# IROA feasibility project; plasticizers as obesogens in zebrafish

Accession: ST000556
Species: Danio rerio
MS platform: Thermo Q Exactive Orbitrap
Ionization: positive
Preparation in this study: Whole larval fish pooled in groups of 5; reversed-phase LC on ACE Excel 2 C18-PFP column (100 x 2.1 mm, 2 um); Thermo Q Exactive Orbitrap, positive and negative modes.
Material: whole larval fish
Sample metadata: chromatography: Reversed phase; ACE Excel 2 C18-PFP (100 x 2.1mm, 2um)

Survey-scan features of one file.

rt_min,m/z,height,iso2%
1.15,194.065,5.1e4,-
1.15,199.021,4.9e4,-
1.16,177.039,2.0e5,-
1.16,325.043,6.8e4,-
1.16,124.079,5.2e4,-
1.16,97.512,4.8e4,-
1.16,74.096,1.5e5,-
1.16,157.035,8.7e4,-
1.16,151.084,7.1e4,-
1.16,104.070,6.7e4,-
1.16,139.054,5.2e4,-
1.16,176.128,4.4e4,-
1.17,121.096,9.8e4,-
1.18,123.103,5.8e4,-
1.18,260.172,5.6e4,-
1.18,176.103,5.1e4,-
1.18,145.097,4.8e4,-
1.18,173.092,5.9e4,-
1.19,268.113,7.1e4,-
1.19,126.536,5.0e4,-
1.19,187.108,3.4e5,-
1.19,128.986,2.8e5,-
1.19,205.118,2.7e5,-
1.19,146.997,2.6e5,-
1.19,190.963,2.0e5,-
1.19,115.530,1.8e5,-
1.19,159.112,1.3e5,-
1.19,216.018,1.2e5,-
1.19,203.114,1.1e5,-
1.19,244.129,1.1e5,-
1.19,104.022,1.1e5,-
1.19,188.987,9.8e4,-
1.19,113.020,8.8e4,-
1.19,128.950,6.2e4,-
1.19,230.981,6.2e4,-
1.19,206.033,5.3e4,-
1.19,236.110,5.3e4,-
1.19,128.524,5.3e4,-
1.19,227.011,4.9e4,-
1.19,118.123,4.8e4,-
1.19,134.081,4.8e4,-
1.19,201.620,4.7e4,-
1.19,174.034,4.6e4,-
1.19,156.063,4.5e4,-
1.19,234.028,4.5e4,-
1.19,106.525,4.4e4,-
1.19,153.014,4.4e4,-
1.20,94.515,3.3e5,-
1.20,152.002,3.3e5,-
1.20,135.003,3.3e5,-
1.20,110.975,2.3e5,-
1.20,165.007,2.3e5,-
1.20,219.018,2.2e5,-
1.20,265.023,2.2e5,-
1.20,110.013,2.0e5,-
1.20,237.028,1.7e5,-
1.20,119.519,1.2e5,-
1.20,185.985,1.2e5,-
1.20,112.526,1.2e5,-
1.20,139.531,1.1e5,-
1.20,201.006,1.1e5,-
1.20,176.030,1.0e5,-
1.20,170.977,9.6e4,-
1.20,260.072,9.2e4,-
1.20,132.025,9.1e4,-
1.20,92.026,8.0e4,-
1.20,233.982,7.5e4,-
1.20,85.510,7.3e4,-
1.20,205.029,6.4e4,-
1.20,177.024,6.3e4,-
1.20,131.027,5.9e4,-
1.20,140.987,5.2e4,-
1.20,242.997,5.0e4,-
1.20,116.528,4.8e4,-
1.20,74.002,4.5e4,-
1.20,83.007,4.4e4,-
1.20,212.003,4.4e4,-
1.20,260.195,4.4e4,-
1.20,124.034,4.3e4,-
1.20,133.061,1.4e5,-
1.20,130.086,1.2e5,-
1.20,155.042,6.3e4,-
1.20,196.565,4.6e4,-
1.20,148.096,4.6e4,-
1.20,176.092,4.5e4,-
1.21,219.098,9.0e4,-
1.21,85.028,5.1e4,-
1.21,145.049,4.7e4,-
1.21,127.039,4.7e4,-
1.21,277.102,4.6e4,-
1.21,134.117,4.5e4,-
1.21,212.103,2.2e5,-
1.21,515.143,6.3e4,-
1.22,142.041,2.8e5,-
1.22,141.065,1.4e5,-
1.22,329.080,7.8e4,-
1.22,131.081,5.1e4,-
1.23,143.039,6.1e4,-
1.24,189.123,5.6e4,-
1.26,201.039,8.5e4,-
1.26,189.087,7.6e4,-
1.26,169.013,4.3e4,-
1.27,159.112,1.0e5,-
1.28,244.129,7.4e4,-
1.28,115.050,2.0e5,-
1.28,102.535,5.1e4,-
1.29,162.998,3.0e5,-
1.29,82.537,2.1e5,-
1.29,148.018,7.9e4,-
1.29,112.050,5.1e4,-
1.30,227.086,3.1e5,-
1.30,183.988,8.2e4,-
1.30,308.064,4.7e4,-
1.30,90.504,4.5e4,-
1.30,145.035,1.3e5,-
1.30,91.524,5.7e4,-
1.30,124.039,4.8e4,-
1.31,233.124,5.7e4,-
1.32,162.076,5.4e4,-
1.34,126.026,1.2e5,-
1.34,245.112,6.4e4,-
1.34,114.518,8.1e4,-
1.37,150.058,4.7e4,-
1.40,232.012,8.5e4,-
1.40,116.510,7.0e4,-
1.41,125.515,3.1e5,-
1.41,130.050,1.4e5,-
1.41,88.039,1.2e5,-
1.41,195.029,8.1e4,-
1.41,137.525,7.9e4,-
1.41,213.018,7.6e4,-
1.41,190.002,7.4e4,-
1.41,134.521,7.1e4,-
1.41,116.034,6.1e4,-
1.41,255.029,5.0e4,-
1.41,227.011,4.4e4,-
1.41,146.029,6.7e4,-
1.43,136.062,1.5e5,-
1.43,333.074,1.4e5,-
1.43,291.116,8.3e4,-
1.43,246.043,5.7e4,-
1.43,155.016,4.6e4,-
1.43,167.041,2.3e5,-
1.43,107.070,6.9e4,-
1.44,144.038,1.0e5,-
1.44,124.097,5.8e4,-
1.44,325.088,3.8e5,-
1.44,197.114,5.0e4,-
1.45,153.053,2.0e5,-
1.45,198.062,5.4e4,-
1.46,150.078,8.1e4,-
1.47,190.013,2.7e5,-
1.47,173.092,4.7e4,-
1.50,260.072,5.0e4,-
1.53,308.089,1.3e5,-
1.54,130.098,7.8e4,-
1.55,82.537,1.3e5,-
1.56,266.073,1.2e5,-
1.56,383.153,5.3e4,-
1.57,124.063,3.0e5,-
1.57,333.074,1.9e5,-
1.57,155.016,6.4e4,-
1.57,169.061,3.7e5,-
1.57,165.043,2.3e5,-
1.57,167.041,1.2e5,-
1.57,246.043,8.1e4,-
1.58,142.041,1.1e5,-
1.59,146.092,1.4e5,-
1.60,210.076,1.9e5,-
1.60,212.103,5.8e4,-
1.60,82.537,1.4e5,-
1.62,257.096,4.5e4,-
1.62,129.055,4.8e4,-
1.62,82.537,1.3e5,-
1.62,324.059,4.4e4,-
1.63,97.029,3.3e5,-
1.63,115.039,1.2e5,-
1.65,113.060,1.2e5,-
1.67,125.032,1.6e5,-
1.67,103.050,1.4e5,-
1.69,162.076,6.1e4,-
1.70,371.036,6.8e4,-
1.71,223.522,3.5e5,-
1.71,214.517,2.3e5,-
1.71,89.071,8.9e4,-
1.71,90.020,7.5e4,-
1.71,222.504,5.2e4,-
1.74,115.520,4.5e4,-
1.74,134.534,2.4e5,-
1.74,123.026,6.5e4,-
1.74,155.031,6.0e4,-
1.75,152.031,2.7e5,-
1.75,109.029,8.6e4,-
1.75,84.044,7.3e4,-
1.75,143.539,5.5e4,-
1.75,232.012,4.4e4,-
1.75,331.160,9.7e4,-
1.75,111.531,5.7e4,-
1.75,323.143,4.7e4,-
1.76,100.023,6.6e4,-
1.76,120.537,5.9e4,-
1.77,270.998,1.3e5,-
1.77,252.988,1.0e5,-
1.77,191.017,6.4e4,-
1.77,170.032,9.9e4,-
1.77,162.024,5.5e4,-
1.78,185.030,2.2e5,-
1.79,364.066,2.0e5,-
1.82,278.027,7.0e4,-
1.82,361.181,6.7e4,-
1.82,290.134,5.3e4,-
1.82,247.998,6.9e4,-
1.83,283.007,2.8e5,-
1.83,435.047,1.4e5,-
1.83,255.011,1.2e5,-
1.83,149.024,1.1e5,-
1.83,243.018,9.0e4,-
1.83,176.998,7.7e4,-
1.83,237.000,6.2e4,-
1.83,217.526,5.5e4,-
1.83,293.999,2.6e5,-
1.83,116.024,2.5e5,-
1.83,317.051,1.7e5,-
1.83,133.032,1.4e5,-
1.83,237.010,1.4e5,-
1.83,419.083,1.3e5,-
1.83,215.077,1.0e5,-
1.83,137.015,8.3e4,-
1.83,72.007,8.1e4,-
1.83,226.014,7.8e4,-
1.83,140.534,6.7e4,-
1.83,244.112,6.6e4,-
1.83,151.042,6.6e4,-
1.83,194.524,5.8e4,-
1.83,116.013,5.4e4,-
1.83,136.039,5.2e4,-
1.83,180.040,5.1e4,-
1.83,232.076,4.7e4,-
1.84,121.072,1.4e5,-
1.84,146.020,6.7e4,-
1.84,126.514,8.6e4,-
1.84,297.972,6.1e4,-
1.84,157.027,4.7e4,-
1.85,353.143,4.8e4,-
1.85,244.129,2.2e5,-
1.85,236.110,1.0e5,-
1.85,128.009,7.7e4,-
1.86,128.107,4.8e4,-
1.87,168.065,2.0e5,-
1.87,150.055,5.6e4,-
1.94,252.075,2.0e5,-
1.94,175.107,9.2e4,-
1.96,117.519,6.8e4,-
1.96,138.043,3.0e5,-
1.96,126.524,1.5e5,-
1.96,183.051,1.3e5,-
1.96,276.107,5.0e4,-
1.96,160.024,4.4e4,-
1.97,182.104,3.1e5,-
1.97,175.002,3.1e5,8
1.97,220.998,9.7e4,-
1.97,273.084,9.2e4,-
2.00,118.026,6.1e4,-
2.00,90.504,4.4e4,-
2.00,90.976,1.1e5,-
2.02,116.053,3.8e5,-
2.06,117.055,6.2e4,-
2.16,244.129,4.5e4,-
2.17,126.027,4.8e4,-
2.18,112.050,2.1e5,-
2.18,228.097,5.6e4,-
2.19,79.520,1.2e5,-
2.20,250.080,7.7e4,-
2.21,154.083,2.2e5,-
2.21,133.099,1.2e5,-
2.21,224.110,7.2e4,-
2.22,232.128,1.4e5,-
2.22,119.524,3.0e5,-
2.22,131.033,1.3e5,-
2.22,117.518,7.3e4,-
2.22,104.034,5.5e4,-
2.23,110.519,1.8e5,-
2.23,122.027,1.9e5,-
2.23,101.023,1.8e5,-
2.23,132.144,7.2e4,-
2.24,145.029,1.5e5,-
2.24,82.537,8.0e4,-
2.24,179.004,6.6e4,-
2.24,123.048,6.4e4,-
2.24,90.503,4.4e4,-
2.29,198.076,2.9e5,-
2.30,90.976,1.3e5,-
2.41,299.100,1.1e5,-
2.43,83.022,3.9e5,-
2.45,332.074,5.1e4,-
2.45,90.976,1.1e5,-
2.48,148.039,5.2e4,-
2.49,129.979,6.9e4,-
2.49,88.076,1.1e5,-
2.50,140.152,1.5e5,-
2.50,260.072,1.3e5,-
2.50,164.147,1.0e5,-
2.50,89.035,1.5e5,-
2.50,95.153,1.1e5,-
2.50,246.043,8.2e4,-
2.50,274.103,8.6e4,-
2.51,154.941,5.1e4,-
2.51,139.119,1.3e5,-
2.51,126.990,1.2e5,-
2.51,348.068,8.2e4,-
2.51,114.971,5.7e4,-
2.51,125.071,4.8e4,-
2.52,136.115,5.2e4,-
2.52,154.083,3.3e5,-
2.52,110.009,2.1e5,-
2.52,133.099,1.7e5,-
2.52,216.054,5.5e4,-
2.53,222.074,4.6e4,-
2.53,160.104,2.6e5,-
2.53,138.986,1.0e5,-
2.53,90.110,7.4e4,-
2.53,145.954,5.5e4,-
2.54,140.126,1.7e5,-
2.54,79.520,1.1e5,-
2.54,143.959,9.5e4,-
2.54,81.014,7.0e4,-
2.55,144.992,9.6e4,-
2.55,97.969,4.5e4,-
2.56,142.962,6.7e4,-
2.56,140.961,5.1e4,-
2.57,166.072,7.2e4,-
2.62,102.518,4.5e4,-
2.69,247.128,5.6e4,-
2.73,175.107,6.5e4,-
2.73,329.029,5.7e4,-
2.74,133.049,5.5e4,-
2.75,267.058,2.5e5,-
2.75,183.042,7.0e4,-
2.77,142.123,7.9e4,-
2.86,126.028,4.5e4,-
2.88,121.040,2.4e5,-
2.88,161.032,4.4e4,-
2.90,127.072,4.8e4,-
2.98,90.977,1.2e5,-
3.01,145.000,5.3e4,-
3.02,160.133,2.3e5,-
3.04,90.976,1.1e5,-
3.09,90.977,1.1e5,-
3.10,201.039,6.9e4,-
3.14,153.052,8.1e4,-
3.14,113.060,7.1e4,-
3.15,181.035,5.9e4,-
3.15,238.092,2.6e5,-
3.15,239.101,2.4e5,-
3.16,240.109,1.1e5,-
3.16,90.977,1.1e5,-
3.16,165.064,7.6e4,-
3.16,164.056,7.6e4,-
3.19,344.057,2.2e5,-
3.19,304.066,7.9e4,-
3.19,197.507,4.8e4,-
3.19,201.028,3.8e5,-
3.19,180.515,7.3e4,-
3.20,209.015,9.2e4,-
3.25,90.977,1.1e5,-
3.28,90.976,1.0e5,-
3.31,364.066,4.6e4,-
3.36,106.992,6.4e4,-
3.37,88.525,1.1e5,-
3.37,137.079,7.0e4,-
3.37,129.064,1.0e5,-
3.37,266.032,6.5e4,-
3.37,272.053,5.9e4,-
3.39,204.063,2.3e5,-
3.39,210.083,1.9e5,-
3.39,187.098,1.7e5,-
3.39,147.044,6.8e4,-
3.39,123.044,1.8e5,-
3.39,89.034,1.4e5,-
3.39,119.049,7.0e4,-
3.39,125.069,5.4e4,-
3.39,153.064,4.7e4,-
3.39,107.049,4.5e4,-
3.44,113.023,6.0e4,-
3.45,90.976,1.0e5,-
3.46,187.986,1.1e5,-
3.46,260.072,3.2e5,-
3.48,90.977,1.1e5,-
3.48,166.072,7.9e4,-
3.48,188.054,5.1e4,-
3.55,148.026,2.9e5,-
3.55,181.060,2.5e5,-
3.55,226.057,9.2e4,-
3.56,202.034,1.8e5,-
3.56,182.067,1.3e5,-
3.56,130.017,7.3e4,-
3.56,139.022,6.0e4,-
3.56,150.529,4.7e4,-
3.57,159.535,1.2e5,-
3.59,90.020,7.6e4,-
